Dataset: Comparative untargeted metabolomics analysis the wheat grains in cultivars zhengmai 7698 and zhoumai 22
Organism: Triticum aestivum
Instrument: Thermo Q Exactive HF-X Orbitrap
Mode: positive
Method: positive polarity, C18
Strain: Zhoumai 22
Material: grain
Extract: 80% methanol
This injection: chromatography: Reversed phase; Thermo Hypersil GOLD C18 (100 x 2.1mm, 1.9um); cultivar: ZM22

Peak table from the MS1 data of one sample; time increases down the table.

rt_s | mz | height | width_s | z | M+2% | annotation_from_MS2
591 | 184.170 | 9.0e7 | 9 | 1 | - |
591 | 582.524 | 7.9e7 | 9 | 2 | - |
591 | 170.154 | 7.7e7 | 10 | 1 | - |
591 | 121.101 | 3.8e7 | 10 | - | - |
591 | 585.533 | 6.3e8 | 13 | 1 | 9 |
591 | 128.107 | 5.0e7 | 11 | - | - |
592 | 282.260 | 1.6e8 | 10 | 1 | - |
592 | 304.240 | 1.2e8 | 11 | 1 | - |
592 | 282.308 | 6.1e7 | 7 | - | - |
592 | 282.329 | 4.0e7 | 5 | - | - |
592 | 442.390 | 3.3e7 | 9 | - | - |
592 | 304.317 | 3.0e7 | 3 | - | - |
593 | 304.235 | 8.0e7 | 7 | - | - |
593 | 507.269 | 6.6e7 | 7 | 1 | - | C22H45NaO9P+
593 | 301.253 | 5.2e7 | 8 | - | - |
593 | 647.503 | 3.1e7 | 11 | - | - |
593 | 529.251 | 3.0e7 | 7 | 1 | - |
594 | 304.281 | 1.2e8 | 14 | - | - |
595 | 282.313 | 5.8e7 | 3 | - | - |
595 | 304.299 | 5.2e7 | 7 | - | - |
595 | 397.292 | 5.9e7 | 6 | 1 | - |
595 | 441.889 | 5.6e7 | 9 | - | - |
595 | 304.228 | 3.9e7 | 5 | - | - |
595 | 366.232 | 1.3e8 | 8 | 1 | - |
595 | 304.277 | 8.4e7 | 7 | - | - |
595 | 282.294 | 7.5e7 | 4 | - | - |
595 | 282.318 | 4.9e7 | 4 | 1 | - |
595 | 304.304 | 4.4e7 | 4 | 1 | - |
596 | 372.249 | 5.7e7 | 7 | 1 | - |
598 | 304.293 | 3.7e7 | 5 | 1 | - |
599 | 600.466 | 6.1e7 | 5 | 1 | - |
600 | 282.264 | 6.1e7 | 3 | - | - |
600 | 319.194 | 1.0e8 | 6 | 1 | 4 |
600 | 599.434 | 6.1e7 | 5 | 1 | 12 |
600 | 303.230 | 3.2e7 | 6 | - | - |
601 | 325.211 | 1.1e9 | 7 | 1 | 2 |
601 | 351.221 | 1.3e8 | 6 | 1 | - |
601 | 627.433 | 1.0e8 | 6 | 1 | 10 |
602 | 804.551 | 2.1e8 | 11 | 1 | - |
602 | 806.565 | 9.5e7 | 13 | - | - |
602 | 465.298 | 4.1e7 | 5 | 1 | - |
602 | 379.281 | 1.3e9 | 5 | 1 | 3 |
602 | 777.549 | 1.2e8 | 15 | 1 | - |
602 | 339.290 | 3.2e7 | 5 | 1 | - | C21H39O3+
603 | 393.199 | 5.8e7 | 9 | 1 | - |
604 | 270.279 | 1.0e8 | 5 | 1 | - |
604 | 292.261 | 8.3e7 | 5 | 1 | - |
604 | 461.186 | 4.0e7 | 11 | 1 | - |
607 | 559.517 | 3.7e8 | 16 | 1 | 7 |
607 | 149.012 | 6.6e7 | 39 | 1 | - |
608 | 116.986 | 3.8e7 | 42 | - | - |
610 | 330.277 | 3.0e8 | 9 | 1 | 2 |
610 | 308.295 | 7.3e7 | 9 | 1 | 2 |
610 | 537.535 | 6.2e7 | 18 | - | - |
611 | 323.256 | 1.6e8 | 5 | 1 | 2 |
613 | 599.428 | 8.2e7 | 9 | 1 | 9 |
615 | 367.282 | 8.9e7 | 5 | 1 | 3 |
616 | 318.277 | 8.6e7 | 7 | 1 | 2 |
616 | 296.295 | 4.3e7 | 6 | 1 | - | C19H38NO+
620 | 523.360 | 4.6e7 | 7 | 1 | - |
621 | 575.503 | 1.4e8 | 14 | 1 | 9 | C37H68O5 [M+H-H2O]+
621 | 689.496 | 3.0e7 | 7 | 1 | 13 |
622 | 615.495 | 1.4e9 | 13 | 1 | 9 |
622 | 808.582 | 2.7e8 | 6 | 1 | 14 |
623 | 786.600 | 4.1e8 | 7 | 1 | 14 | PC 36:2, C44H84NO8P [M+H]+
623 | 301.211 | 2.4e8 | 5 | 1 | 2 |
623 | 369.199 | 6.9e7 | 6 | 1 | - |
623 | 359.247 | 6.6e7 | 6 | 1 | 3 |
623 | 327.221 | 6.5e7 | 6 | 1 | - |
623 | 643.527 | 4.7e7 | 16 | 1 | 10 |
623 | 807.570 | 4.5e7 | 6 | - | - |
623 | 579.434 | 4.2e7 | 5 | 1 | 7 |
623 | 437.186 | 4.0e7 | 8 | 1 | - |
623 | 738.504 | 6.9e7 | 9 | 1 | - |
623 | 433.404 | 3.0e7 | 8 | 1 | - |
627 | 447.286 | 2.3e9 | 5 | 1 | 5 |
627 | 425.305 | 2.5e8 | 5 | 1 | 5 | C28H41O3+
627 | 449.339 | 2.1e8 | 6 | 1 | 5 |
627 | 742.538 | 1.0e8 | 17 | 1 | - | PE 36:3, C41H76NO8P [M+H]+
627 | 871.584 | 9.7e7 | 3 | 1 | 21 | C56H80NaO6+
627 | 427.357 | 9.3e7 | 5 | 1 | 5 | C29H47O2+
627 | 601.519 | 4.6e7 | 16 | 1 | - | C39H69O4+
627 | 167.070 | 3.7e7 | 5 | 1 | - |
627 | 765.524 | 3.1e7 | 17 | - | - |
629 | 764.520 | 7.2e7 | 17 | - | - | C41H76NO8P [M+Na]+
630 | 437.204 | 3.1e7 | 7 | 1 | - |
631 | 284.295 | 4.1e9 | 5 | 1 | 2 |
631 | 567.582 | 1.8e8 | 4 | 1 | 8 |
631 | 465.334 | 3.8e7 | 6 | 1 | - |
631 | 445.271 | 3.7e7 | 9 | 1 | - | C28H38NaO3+
631 | 368.247 | 3.2e7 | 5 | 1 | - |
631 | 306.277 | 3.4e9 | 5 | 1 | 2 |
631 | 589.564 | 2.4e8 | 5 | 1 | 9 |
635 | 413.266 | 3.0e8 | 5 | 1 | 4 |
635 | 524.371 | 1.1e8 | 6 | 1 | 5 |
635 | 613.480 | 8.6e7 | 17 | 1 | - |
635 | 546.353 | 7.6e7 | 7 | 1 | 6 |
635 | 591.496 | 4.5e7 | 13 | 1 | - |
635 | 327.227 | 3.7e8 | 5 | 1 | 2 |
635 | 804.548 | 9.6e7 | 7 | 1 | - |
635 | 941.617 | 8.8e7 | 9 | 1 | 16 |
635 | 353.236 | 6.2e7 | 5 | 1 | - |
635 | 395.214 | 6.2e7 | 6 | 1 | - |
635 | 463.202 | 4.5e7 | 7 | 1 | - |
635 | 631.465 | 3.9e7 | 4 | 1 | 9 |
636 | 435.360 | 1.6e8 | 7 | 1 | 5 |
637 | 802.535 | 3.0e8 | 7 | 1 | - | C44H78NNaO8P+
640 | 780.553 | 6.0e8 | 15 | 1 | - | PC 36:5, C44H78NO8P [M+H]+
640 | 413.378 | 1.3e8 | 11 | 1 | 5 |
640 | 443.268 | 3.9e7 | 6 | 1 | - |
640 | 739.605 | 3.6e7 | 4 | 1 | 10 |
640 | 381.297 | 4.5e9 | 5 | 1 | 3 |
640 | 393.297 | 4.4e8 | 10 | 1 | 4 |
640 | 341.305 | 1.7e8 | 6 | 1 | 3 |
640 | 359.315 | 6.7e7 | 5 | 1 | - | MG 18:0, C21H42O4 [M+H]+
640 | 449.285 | 6.1e7 | 5 | 1 | - |
641 | 690.600 | 9.3e7 | 5 | 1 | 12 |
642 | 310.310 | 4.6e9 | 7 | 1 | 3 |
642 | 619.613 | 6.6e8 | 5 | 1 | 10 |
642 | 293.284 | 2.6e8 | 6 | 1 | 3 |
642 | 641.595 | 1.8e8 | 7 | 1 | 9 |
642 | 275.273 | 8.5e7 | 6 | 1 | 4 | C20H35+
642 | 254.248 | 3.0e7 | 6 | 1 | - |
643 | 332.292 | 6.2e9 | 7 | 1 | 3 |
643 | 240.232 | 3.0e7 | 6 | 1 | - |
643 | 394.263 | 4.4e7 | 8 | 1 | - |
644 | 400.280 | 3.7e7 | 9 | 1 | - |
647 | 425.323 | 4.4e7 | 6 | 1 | - |
647 | 647.363 | 3.8e7 | 7 | 1 | 9 |
650 | 615.495 | 1.3e9 | 12 | 1 | 9 |
650 | 575.503 | 7.4e7 | 13 | 1 | - | C37H67O4+
651 | 435.287 | 4.8e7 | 5 | 1 | 6 |
651 | 879.496 | 3.4e7 | 16 | 1 | - |
651 | 857.515 | 5.1e7 | 16 | 1 | - | C43H79O13P [M+Na]+
652 | 643.527 | 3.5e7 | 12 | 1 | - |
652 | 619.528 | 3.3e7 | 15 | 1 | 12 |
654 | 613.480 | 8.4e7 | 9 | 1 | - |
654 | 449.339 | 3.6e7 | 6 | 1 | - |
654 | 405.373 | 3.3e7 | 7 | 1 | - | C27H49O2+
656 | 803.565 | 2.9e8 | 9 | 1 | 15 |
656 | 1277.942 | 5.2e7 | 8 | 1 | 41 |
656 | 671.485 | 3.4e7 | 6 | 1 | 10 |
657 | 775.532 | 3.4e7 | 9 | 1 | - |
657 | 463.318 | 4.6e7 | 5 | 1 | - |
658 | 685.435 | 1.1e9 | 10 | 1 | 11 |
658 | 663.453 | 4.5e8 | 9 | 1 | 12 |
658 | 607.391 | 4.6e7 | 9 | 1 | 11 | C38H56O4P+
658 | 701.409 | 4.3e7 | 9 | 1 | 15 |
659 | 762.504 | 2.1e8 | 8 | 1 | 14 | C41H74NNaO8P+
659 | 784.486 | 4.2e7 | 9 | - | - |
660 | 740.522 | 6.1e8 | 8 | 1 | 13 | PE 36:4, C41H74NO8P [M+H]+
660 | 1347.882 | 1.5e8 | 7 | 1 | 44 |
660 | 810.599 | 3.2e7 | 19 | 1 | - |
660 | 599.503 | 3.0e8 | 9 | 1 | 11 |
661 | 1301.942 | 8.0e7 | 7 | 1 | 42 |
662 | 939.601 | 8.1e8 | 9 | 1 | 18 |
664 | 313.274 | 4.9e7 | 11 | 1 | - | C19H37O3+
665 | 639.495 | 1.1e9 | 10 | 1 | - |
666 | 892.708 | 5.6e7 | 19 | - | - |
668 | 730.538 | 1.0e8 | 14 | 1 | - | PC 32:2, C40H76NO8P [M+H]+
668 | 891.704 | 9.1e7 | 19 | - | - |
670 | 226.951 | 9.0e7 | 45 | - | - |
670 | 642.514 | 6.6e7 | 13 | - | - |
671 | 961.585 | 1.2e8 | 6 | 1 | 20 |
672 | 671.485 | 9.8e7 | 6 | 1 | - |
672 | 772.585 | 3.0e7 | 19 | 1 | - | C43H83NO8P+
674 | 306.279 | 2.3e8 | 9 | 1 | 2 | C20H36NO+
674 | 801.548 | 2.3e9 | 8 | 1 | 14 |
674 | 617.513 | 3.5e8 | 11 | 1 | 11 |
674 | 337.274 | 8.8e7 | 9 | 1 | 3 | C21H37O3+
674 | 817.522 | 3.9e7 | 9 | 1 | 19 |
674 | 796.593 | 3.8e7 | 8 | 1 | 16 |
675 | 782.283 | 3.2e7 | 7 | 1 | 8 |
675 | 734.569 | 3.9e7 | 12 | 1 | 13 |
676 | 641.508 | 1.7e8 | 18 | - | - |
677 | 565.566 | 7.1e7 | 8 | 1 | 8 | C36H73N2O2+
679 | 587.548 | 1.9e8 | 10 | 1 | 9 |
680 | 673.501 | 2.2e8 | 5 | 1 | 10 |
682 | 312.326 | 2.1e8 | 5 | 1 | 2 |
682 | 334.308 | 1.3e8 | 5 | 1 | 3 |
683 | 758.569 | 2.3e9 | 15 | 1 | 13 | PC 34:2, C42H80NO8P [M+H]+
683 | 780.551 | 1.1e9 | 12 | 1 | - | C42H80NNaO8P+
683 | 848.538 | 9.1e7 | 11 | 1 | 15 |
683 | 721.478 | 3.1e7 | 12 | 1 | - |
684 | 149.012 | 9.6e7 | 4 | - | - |
686 | 967.628 | 3.9e7 | 12 | - | - |
688 | 133.035 | 1.2e8 | 12 | - | - |
688 | 965.617 | 1.5e8 | 9 | 1 | - |
689 | 756.554 | 3.3e7 | 15 | 1 | - |
691 | 133.035 | 1.2e8 | 23 | 1 | - |
691 | 491.295 | 3.4e7 | 7 | 2 | - |
692 | 777.543 | 3.2e7 | 11 | 2 | - |
693 | 338.342 | 2.9e8 | 6 | 1 | 3 | C22H44NO+
693 | 641.512 | 1.6e8 | 9 | 1 | - |
693 | 617.512 | 7.1e7 | 8 | 1 | - |
693 | 360.323 | 5.4e8 | 5 | 1 | 3 |
694 | 422.294 | 1.4e8 | 6 | 1 | 4 |
695 | 398.762 | 2.2e8 | 18 | 2 | - |
696 | 463.741 | 4.1e7 | 19 | 2 | - |
698 | 478.329 | 3.5e7 | 23 | 1 | - | C24H49NO6P+
698 | 738.549 | 3.3e7 | 9 | 1 | 10 |
699 | 377.761 | 4.5e7 | 9 | 1 | - |
700 | 134.997 | 2.3e8 | 9 | - | - |
700 | 135.033 | 2.0e8 | 20 | - | - |
701 | 637.480 | 7.7e7 | 22 | 1 | - |
701 | 103.978 | 5.1e7 | 9 | - | - |
702 | 246.944 | 5.0e8 | 18 | 1 | 2 |
702 | 278.970 | 3.2e8 | 20 | - | - |
702 | 117.990 | 4.7e7 | 18 | - | - |
703 | 264.955 | 9.4e7 | 19 | 1 | - |
703 | 399.770 | 9.0e7 | 14 | 2 | - |
703 | 376.902 | 7.9e7 | 16 | 1 | - |
703 | 214.918 | 7.8e7 | 17 | 1 | - |
704 | 134.997 | 2.4e8 | 12 | - | - |
704 | 102.971 | 3.3e7 | 14 | - | - |
705 | 103.007 | 1.7e8 | 19 | 1 | - |
705 | 136.004 | 1.1e8 | 21 | 1 | - |
705 | 121.017 | 9.4e7 | 12 | - | - |
705 | 506.860 | 3.0e7 | 16 | 1 | - |
705 | 408.928 | 4.5e7 | 17 | - | - |
706 | 151.005 | 9.2e7 | 6 | - | - |
707 | 479.220 | 3.8e7 | 16 | 2 | - |
709 | 132.958 | 6.7e7 | 9 | - | - |
710 | 151.005 | 1.3e8 | 8 | - | - |
